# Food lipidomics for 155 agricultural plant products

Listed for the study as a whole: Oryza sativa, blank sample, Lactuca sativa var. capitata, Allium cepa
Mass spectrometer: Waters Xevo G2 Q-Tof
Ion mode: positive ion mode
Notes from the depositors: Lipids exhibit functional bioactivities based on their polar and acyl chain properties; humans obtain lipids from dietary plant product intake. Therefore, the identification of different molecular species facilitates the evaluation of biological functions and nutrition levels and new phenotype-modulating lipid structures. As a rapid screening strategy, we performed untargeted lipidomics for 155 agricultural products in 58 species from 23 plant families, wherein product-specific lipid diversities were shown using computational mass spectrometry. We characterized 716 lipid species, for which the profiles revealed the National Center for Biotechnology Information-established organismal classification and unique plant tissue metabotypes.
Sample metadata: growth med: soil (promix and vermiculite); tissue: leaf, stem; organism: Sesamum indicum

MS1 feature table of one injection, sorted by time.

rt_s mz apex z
569 894.5395 4.1e2 -
569 690.4973 3.4e2 -
569 972.8651 3.3e2 -
569 171.1563 3.3e2 -
569 893.5434 3.1e2 -
569 866.8134 2.9e2 -
569 188.9574 6.1e2 -
569 207.1599 5.1e2 -
569 1154.2185 3.2e2 -
570 930.8361 1.5e3 -
570 931.8623 1.5e3 -
570 128.1096 5.3e2 -
570 1176.9929 3.9e2 -
570 155.1236 3.5e2 -
570 147.9332 8.0e2 -
570 758.5688 5.2e2 -
570 1569.4906 4.1e2 -
571 972.8761 5.8e2 -
571 873.5972 3.4e2 -
571 682.6616 3.1e2 -
571 188.9607 7.7e2 -
571 301.2154 4.8e2 -
571 1154.7087 3.6e2 -
571 427.3842 3.4e2 -
571 694.6388 9.8e2 -
571 149.9348 6.2e2 -
571 167.0345 4.5e2 -
571 846.7970 4.4e2 -
571 1570.4597 3.3e2 -
571 139.1251 3.4e2 -
571 327.3086 3.3e2 -
572 859.7965 1.2e3 -
572 968.8549 8.2e2 -
572 1154.1937 4.9e2 2
572 114.0924 4.8e2 -
572 1051.9133 3.2e2 -
572 170.1318 7.2e2 -
572 871.5946 6.2e2 -
572 1233.1415 6.2e2 -
572 1234.1269 4.8e2 -
572 1469.2010 4.0e2 -
572 118.0887 4.0e2 -
572 857.8104 3.5e2 -
572 1567.4557 7.8e2 -
572 980.8481 4.2e2 -
572 183.1531 4.1e2 -
572 1427.3772 3.8e2 -
572 969.8738 9.0e2 1
572 129.1063 6.6e2 -
572 562.5307 3.9e2 -
572 823.7325 3.3e2 -
573 429.3697 5.9e2 -
573 682.6329 5.1e2 -
573 1425.3822 4.4e2 -
573 969.8536 8.2e2 1
573 873.5667 5.4e2 -
573 708.6682 5.1e2 -
573 427.3805 4.8e2 -
573 893.5384 3.6e2 -
573 1459.9919 2.9e2 -
573 169.1323 7.8e2 -
573 170.1280 7.5e2 -
573 1348.2391 3.6e2 -
574 997.8880 3.9e2 -
574 1331.2416 6.5e2 1
574 1233.1557 6.4e2 -
574 1009.8809 5.0e2 -
574 169.1269 3.7e2 -
574 391.2812 1.2e3 -
574 149.0259 8.5e2 -
574 882.8364 6.7e2 -
574 766.7527 3.8e2 -
574 128.1067 3.3e2 -
574 536.4216 5.0e2 -
574 932.8351 3.5e2 -
574 888.8192 2.9e2 -
575 819.7727 1.1e3 1
575 1051.9207 4.5e2 -
575 972.8900 4.2e2 -
575 1153.7120 3.8e2 -
575 114.0988 3.3e2 -
575 147.9317 8.3e2 -
575 167.0346 3.2e2 -
575 183.1470 3.0e2 -
575 918.8376 3.0e2 -
575 958.8705 5.0e2 -
575 893.5306 2.9e2 -
575 892.8224 2.9e2 -
575 971.8714 2.9e2 -
575 301.2160 6.3e2 -
576 170.1327 9.4e2 -
576 191.1850 3.2e2 -
576 882.8092 3.0e2 -
576 190.9580 6.0e2 -
576 279.1597 3.5e2 -
576 139.1272 3.2e2 -
576 872.5389 4.0e2 -
576 203.1843 3.1e2 -
577 931.8184 6.6e2 -
577 171.1511 4.7e2 -
577 919.8449 4.4e2 -
577 1569.4627 6.8e2 -
577 1232.1550 4.9e2 -
577 129.1020 3.7e2 -
577 714.5043 3.6e2 -
577 151.1252 4.8e2 -
577 1096.7600 4.2e2 -
577 766.7442 3.8e2 -
578 931.8603 8.2e2 -
578 1034.9341 4.7e2 -
578 997.8729 4.6e2 -
578 767.7534 4.1e2 -
578 999.8980 3.1e2 -
578 149.9327 8.9e2 -
578 1049.9320 8.8e2 -
578 1032.9149 4.3e2 -
578 1062.7581 3.3e2 -
578 818.7464 3.1e2 -
578 1569.4969 5.6e2 -
578 1050.9693 3.7e2 -
578 139.1233 3.1e2 -
578 918.8400 8.7e2 -
578 1097.7760 5.9e2 -
578 1034.8884 5.0e2 -
578 1063.9376 4.7e2 -
578 1233.1626 3.0e2 -
579 1095.7563 7.5e2 -
579 819.7895 4.4e2 -
579 729.4774 3.4e2 -
579 998.9295 2.9e2 -
579 1177.0118 8.7e2 -
579 919.8323 5.2e2 -
579 857.8131 3.6e2 -
579 1033.9280 3.1e2 -
579 1047.9238 1.3e3 1
579 1035.8784 7.4e2 -
579 930.8370 6.2e2 -
579 856.7953 5.8e2 -
579 872.5888 5.7e2 -
579 873.5659 4.6e2 -
580 1096.7851 4.4e2 -
580 729.9756 4.8e2 2
580 392.2839 4.5e2 -
580 958.8918 4.2e2 -
580 410.3890 3.5e2 -
580 758.5752 3.1e2 -
580 147.9353 8.2e2 -
580 1097.7594 6.0e2 1
580 766.7329 5.9e2 -
580 429.3752 5.7e2 -
580 536.4318 5.0e2 -
580 880.8054 4.8e2 -
580 893.5438 4.1e2 -
580 1048.9118 1.5e3 -
580 1568.4621 1.1e3 -
580 956.8776 6.3e2 -
580 1064.9159 5.8e2 -
580 919.8605 4.4e2 -
581 856.8086 7.8e2 -
581 429.3820 5.9e2 -
581 871.5394 5.2e2 -
581 125.1111 3.9e2 -
581 688.4769 3.8e2 -
581 1004.8432 3.2e2 -
581 1150.9651 4.2e2 -
581 151.1225 2.9e2 -
582 1111.7350 9.9e2 -
582 749.6164 4.3e2 -
582 1567.4762 7.2e2 -
582 1050.9000 6.2e2 -
582 111.0908 4.7e2 -
582 1090.9230 4.6e2 -
583 1076.8853 4.1e2 -
583 149.0258 6.6e2 -
583 767.7537 5.9e2 -
584 1025.8353 9.3e2 -
584 1137.9192 4.3e2 -
584 207.1641 2.9e2 -
585 1109.7495 7.1e2 -
585 880.8333 4.0e2 -
585 1077.9264 3.2e2 -
585 1049.9043 9.7e2 -
585 1112.7505 9.2e2 1
585 944.8585 5.3e2 -
585 1034.8798 4.9e2 1
585 301.2222 3.5e2 -
586 1567.4443 1.1e3 -
586 1034.8964 4.8e2 1
586 1026.8288 7.3e2 -
586 945.8416 4.7e2 -
586 855.6850 4.3e2 -
586 1567.4963 3.5e2 -
586 1076.9395 3.4e2 -
587 536.4302 6.3e2 -
587 1136.9664 6.3e2 -
587 983.8813 4.5e2 -
587 1570.4676 3.2e2 -
587 1003.8404 2.9e2 -
587 1109.7328 1.1e3 -
587 766.7363 5.5e2 -
